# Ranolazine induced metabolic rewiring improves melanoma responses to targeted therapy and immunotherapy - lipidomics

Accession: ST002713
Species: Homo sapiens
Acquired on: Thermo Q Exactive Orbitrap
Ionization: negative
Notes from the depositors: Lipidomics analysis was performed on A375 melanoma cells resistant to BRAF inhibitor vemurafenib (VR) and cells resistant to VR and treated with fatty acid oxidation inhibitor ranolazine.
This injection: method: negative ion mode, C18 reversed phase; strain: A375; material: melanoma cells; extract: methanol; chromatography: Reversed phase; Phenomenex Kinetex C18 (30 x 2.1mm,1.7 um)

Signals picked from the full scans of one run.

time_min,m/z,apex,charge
0.04,141.055,1.4e4,-
0.05,236.104,7.9e3,-
0.05,244.120,5.3e3,-
0.06,205.098,7.2e3,-
0.06,142.943,5.6e3,-
0.06,232.109,5.4e3,-
0.07,229.181,9.0e3,-
0.07,209.154,5.3e3,-
0.07,287.995,5.2e3,-
0.07,197.906,6.7e3,-
0.07,253.108,5.9e3,-
0.08,156.980,6.4e3,-
0.09,403.270,8.6e3,-
0.09,343.213,6.4e3,-
0.09,431.228,5.6e3,-
0.10,165.055,7.5e3,-
0.10,289.130,7.2e3,-
0.10,325.079,6.6e3,-
0.10,218.999,5.8e3,-
0.11,593.123,6.4e3,-
0.11,211.929,6.2e3,-
0.11,170.093,6.1e3,-
0.11,331.177,8.6e3,-
0.11,210.113,5.8e3,-
0.12,250.156,7.9e3,-
0.12,393.963,6.7e3,-
0.12,299.187,6.2e3,-
0.12,188.092,6.2e3,-
0.12,282.244,5.8e3,-
0.12,237.150,5.8e3,-
0.12,223.097,5.6e3,-
0.12,246.125,5.2e3,-
0.13,273.098,8.6e3,-
0.13,230.977,7.5e3,-
0.13,285.171,6.0e3,-
0.13,134.071,5.4e3,-
0.14,245.140,9.2e3,-
0.14,180.114,7.2e3,-
0.14,173.071,6.7e3,-
0.14,283.281,6.4e3,-
